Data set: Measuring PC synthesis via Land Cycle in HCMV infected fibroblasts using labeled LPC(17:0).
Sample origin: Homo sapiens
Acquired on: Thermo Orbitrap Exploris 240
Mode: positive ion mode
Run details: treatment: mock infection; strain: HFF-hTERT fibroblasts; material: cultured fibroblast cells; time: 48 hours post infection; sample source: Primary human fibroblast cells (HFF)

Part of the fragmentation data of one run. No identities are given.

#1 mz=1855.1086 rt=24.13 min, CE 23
above 20% of base peak: 183.318 / 382.305 / 409.900 / 482.331 / 564.535 / 564.701 / 624.727 / 844.959 / 910.304 / 948.426 / 950.623 / 1136.457 / 1689.739

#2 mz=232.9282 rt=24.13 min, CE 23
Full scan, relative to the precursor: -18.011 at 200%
above 20% of base peak: 69.040 / 78.910 / 82.046 / 157.193 / 160.946

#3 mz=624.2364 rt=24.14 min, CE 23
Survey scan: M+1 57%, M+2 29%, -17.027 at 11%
above 20% of base peak: 248.229 / 342.399 / 344.060 / 381.917

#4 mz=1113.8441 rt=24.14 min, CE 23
above 20% of base peak: 168.549 / 177.704 / 324.271 / 733.007 / 995.721

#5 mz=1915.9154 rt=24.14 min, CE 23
above 20% of base peak: 221.743 / 345.540 / 360.755 / 512.618 / 532.146 / 550.941 / 837.474 / 848.212 / 1000.870 / 1076.499 / 1105.986 / 1574.303

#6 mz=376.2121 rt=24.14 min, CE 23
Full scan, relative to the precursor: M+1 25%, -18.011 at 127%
above 20% of base peak: 56.005 / 57.052 / 130.833 / 135.002 / 155.021

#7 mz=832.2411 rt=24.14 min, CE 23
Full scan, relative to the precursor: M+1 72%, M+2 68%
above 20% of base peak: 299.062 / 355.070
5-20%: 196.946 / 221.085 / 239.095 / 281.052 / 320.859 / 412.175 / 415.037 / 418.334 / 429.089 / 748.839

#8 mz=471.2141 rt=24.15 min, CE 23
above 20% of base peak: 60.907 / 118.876 / 123.077 / 147.896 / 175.138 / 195.034 / 225.841 / 340.692 / 361.167 / 471.214

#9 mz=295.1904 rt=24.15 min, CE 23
above 20% of base peak: 85.028 / 95.029 / 123.025 / 218.209 / 235.007 / 236.137 / 255.800

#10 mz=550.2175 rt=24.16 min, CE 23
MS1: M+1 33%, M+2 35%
above 20% of base peak: 80.962 / 98.101 / 125.153 / 447.952 / 474.411

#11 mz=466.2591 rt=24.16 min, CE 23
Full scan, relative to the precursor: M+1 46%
above 20% of base peak: 70.087 / 87.115 / 103.882 / 180.049 / 226.069 / 260.794 / 394.332

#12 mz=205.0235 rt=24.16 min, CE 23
above 20% of base peak: 88.978 / 205.023
5-20%: 58.078 / 84.959

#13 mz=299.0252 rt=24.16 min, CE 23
above 20% of base peak: 225.127 / 235.810

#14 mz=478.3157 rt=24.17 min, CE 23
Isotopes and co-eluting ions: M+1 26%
above 20% of base peak: 57.909 / 85.914 / 124.066 / 157.029

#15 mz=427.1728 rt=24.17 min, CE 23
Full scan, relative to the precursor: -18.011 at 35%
above 20% of base peak: 53.034 / 61.018 / 76.081 / 316.990 / 346.339 / 427.174

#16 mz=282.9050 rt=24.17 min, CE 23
above 20% of base peak: 203.085 / 232.929
5-20%: 50.972 / 58.076 / 63.028 / 153.891 / 203.096 / 209.219 / 229.912

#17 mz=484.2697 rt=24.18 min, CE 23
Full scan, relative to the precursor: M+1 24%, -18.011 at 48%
above 20% of base peak: 119.895 / 248.731 / 254.130 / 309.988 / 455.657 / 484.274

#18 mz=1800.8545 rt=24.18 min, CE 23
above 20% of base peak: 400.299 / 407.812 / 585.291 / 645.691

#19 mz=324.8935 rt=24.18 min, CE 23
above 20% of base peak: 63.986 / 70.889 / 74.011 / 118.835 / 167.989 / 183.100 / 202.066 / 298.720

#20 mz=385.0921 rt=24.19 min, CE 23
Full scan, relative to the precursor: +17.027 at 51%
above 20% of base peak: 385.092
5-20%: 60.028 / 74.002 / 81.002 / 90.095 / 126.930 / 151.843 / 185.853 / 187.779 / 199.107 / 337.412

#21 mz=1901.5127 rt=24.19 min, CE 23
above 20% of base peak: 154.520 / 289.229 / 317.284 / 396.687 / 425.285 / 558.019 / 697.832 / 744.553 / 818.250 / 987.929 / 1359.822 / 1390.088

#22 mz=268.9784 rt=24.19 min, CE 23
above 20% of base peak: 101.962 / 157.024 / 218.959 / 245.273

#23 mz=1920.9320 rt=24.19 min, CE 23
above 20% of base peak: 182.246 / 188.620 / 504.399 / 675.454 / 710.406 / 964.454 / 1013.761 / 1325.645

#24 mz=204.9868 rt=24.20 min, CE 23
above 20% of base peak: 204.987
5-20%: 47.967 / 139.174

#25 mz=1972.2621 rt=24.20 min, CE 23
above 20% of base peak: 163.248 / 176.098 / 275.405 / 287.670 / 325.756 / 332.222 / 446.086 / 506.525 / 724.053 / 1960.038

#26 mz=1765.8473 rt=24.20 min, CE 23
above 20% of base peak: 198.089 / 337.713 / 444.507 / 465.284 / 1260.141 / 1519.369

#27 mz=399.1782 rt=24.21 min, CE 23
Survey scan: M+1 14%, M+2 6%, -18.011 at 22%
above 20% of base peak: 399.178
below 5%: 63.981 / 96.040 / 114.963 / 123.128 / 126.160 / 224.789 / 305.846 / 365.816

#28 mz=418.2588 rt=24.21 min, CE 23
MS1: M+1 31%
above 20% of base peak: 51.917 / 92.088 / 101.995 / 117.851 / 144.111 / 193.155 / 218.767 / 350.187

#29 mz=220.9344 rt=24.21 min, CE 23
above 20% of base peak: 90.977
5-20%: 61.069

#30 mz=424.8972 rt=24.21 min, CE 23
above 20% of base peak: 76.055 / 80.067 / 100.916 / 168.117 / 239.989 / 275.149 / 345.421 / 352.668

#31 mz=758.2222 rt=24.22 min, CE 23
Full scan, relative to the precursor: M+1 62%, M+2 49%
above 20% of base peak: 281.051 / 299.062 / 355.070 / 359.029 / 415.036 / 429.089 / 503.107
5-20%: 80.948 / 99.038 / 149.045 / 167.056 / 221.085 / 225.043 / 239.095 / 295.103 / 341.019 / 758.224
below 5%: 131.000 / 210.813 / 211.898 / 617.170 / 628.884

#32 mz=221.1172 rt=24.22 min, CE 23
above 20% of base peak: 90.977 / 221.117
5-20%: 69.034 / 92.907 / 139.075

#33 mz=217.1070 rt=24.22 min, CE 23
above 20% of base peak: 76.064 / 196.082 / 217.107

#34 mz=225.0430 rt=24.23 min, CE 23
above 20% of base peak: 69.091 / 211.092 / 225.043

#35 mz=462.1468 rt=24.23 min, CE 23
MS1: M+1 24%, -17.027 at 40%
above 20% of base peak: 53.927 / 64.993 / 102.908 / 122.933 / 317.831 / 417.191 / 442.510

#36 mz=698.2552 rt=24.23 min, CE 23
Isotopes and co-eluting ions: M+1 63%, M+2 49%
above 20% of base peak: 80.948 / 112.080 / 123.930 / 156.059 / 202.066 / 282.896 / 348.134 / 492.035 / 522.542 / 672.427

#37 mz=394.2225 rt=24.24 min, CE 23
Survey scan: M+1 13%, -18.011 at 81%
above 20% of base peak: 56.967 / 57.030 / 123.867 / 126.989 / 166.922 / 196.855 / 273.158 / 278.912 / 321.779

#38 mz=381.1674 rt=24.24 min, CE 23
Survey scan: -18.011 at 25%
above 20% of base peak: 381.167
5-20%: 51.244 / 55.077 / 66.864 / 71.811 / 81.388 / 82.636 / 97.494 / 103.661 / 114.478 / 144.340 / 228.869 / 237.314 / 373.520

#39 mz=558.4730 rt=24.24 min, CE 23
above 20% of base peak: 302.923 / 318.227 / 441.846 / 443.418

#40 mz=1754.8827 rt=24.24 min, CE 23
above 20% of base peak: 229.422 / 277.029 / 279.246 / 304.619 / 349.531 / 393.311 / 446.620 / 540.910 / 557.506 / 677.397 / 726.035 / 1123.024 / 1388.399

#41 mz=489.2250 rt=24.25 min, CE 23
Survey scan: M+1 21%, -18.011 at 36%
above 20% of base peak: 489.225
5-20%: 54.002 / 90.024 / 90.920 / 202.066 / 203.140 / 211.102 / 265.858

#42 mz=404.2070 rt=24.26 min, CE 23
above 20% of base peak: 63.978 / 107.967 / 109.934 / 148.834 / 186.824 / 200.889 / 289.120 / 311.026 / 354.941

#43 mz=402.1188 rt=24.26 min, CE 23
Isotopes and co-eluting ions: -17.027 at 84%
above 20% of base peak: 120.861 / 129.108 / 204.028 / 335.240

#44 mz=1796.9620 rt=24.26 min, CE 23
above 20% of base peak: 154.620 / 186.478 / 293.443 / 441.390 / 474.183 / 975.093 / 1143.897

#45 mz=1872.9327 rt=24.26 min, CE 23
above 20% of base peak: 157.203 / 160.925 / 214.867 / 230.408 / 244.834 / 267.957 / 859.504 / 1863.281

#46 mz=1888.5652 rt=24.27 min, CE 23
above 20% of base peak: 174.598 / 417.768 / 536.409 / 537.012 / 580.329 / 781.243 / 1613.570 / 1626.035

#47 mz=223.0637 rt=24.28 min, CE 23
above 20% of base peak: 223.064
5-20%: 62.034 / 63.943 / 70.915 / 82.899 / 121.045 / 201.069

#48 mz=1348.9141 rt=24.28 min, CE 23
above 20% of base peak: 193.850 / 211.792 / 223.748 / 364.729 / 478.274 / 624.747 / 934.810

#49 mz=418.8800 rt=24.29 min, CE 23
above 20% of base peak: 54.002 / 124.154 / 350.892 / 355.117

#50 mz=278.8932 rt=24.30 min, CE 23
above 20% of base peak: 64.096 / 70.037 / 141.104 / 219.893 / 242.266

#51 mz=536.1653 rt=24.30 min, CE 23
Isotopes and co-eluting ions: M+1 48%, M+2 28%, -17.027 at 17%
above 20% of base peak: 204.985 / 260.233 / 281.051 / 299.060 / 307.273 / 384.202 / 415.038 / 495.723 / 503.109

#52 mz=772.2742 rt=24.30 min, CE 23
above 20% of base peak: 80.948 / 90.976 / 107.967 / 140.141 / 289.275 / 320.291 / 336.813 / 369.121 / 534.629

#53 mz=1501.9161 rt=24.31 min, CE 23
above 20% of base peak: 207.570 / 212.914 / 220.397 / 257.534 / 409.718 / 860.883 / 929.450 / 1171.228

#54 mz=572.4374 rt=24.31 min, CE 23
above 20% of base peak: 69.905 / 76.951 / 137.084 / 151.910 / 230.780

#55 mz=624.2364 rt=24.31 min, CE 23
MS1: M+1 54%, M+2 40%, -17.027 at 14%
above 20% of base peak: 89.548 / 118.692 / 126.247 / 135.525 / 136.803 / 262.701 / 301.740

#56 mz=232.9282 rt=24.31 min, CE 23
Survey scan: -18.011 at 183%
above 20% of base peak: 73.098 / 88.978 / 100.920

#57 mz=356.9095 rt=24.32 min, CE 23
above 20% of base peak: 55.052 / 64.964 / 67.083 / 95.056 / 207.962 / 287.007

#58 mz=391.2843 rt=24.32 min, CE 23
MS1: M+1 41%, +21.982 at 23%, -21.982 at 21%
above 20% of base peak: 77.025 / 94.055 / 173.027 / 202.066 / 311.211

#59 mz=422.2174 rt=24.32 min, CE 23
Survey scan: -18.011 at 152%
above 20% of base peak: 64.052 / 115.946 / 193.770 / 203.041 / 295.903

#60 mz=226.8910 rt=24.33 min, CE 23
above 20% of base peak: 90.977 / 103.932

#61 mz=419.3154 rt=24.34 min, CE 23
above 20% of base peak: 95.028 / 110.058 / 267.055 / 282.906 / 338.007 / 350.892

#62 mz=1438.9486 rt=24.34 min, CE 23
above 20% of base peak: 204.136 / 328.380 / 340.902 / 466.110 / 518.561 / 648.754 / 1294.753

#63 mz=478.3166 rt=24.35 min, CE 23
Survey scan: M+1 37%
above 20% of base peak: 196.992 / 281.906 / 287.292 / 465.162
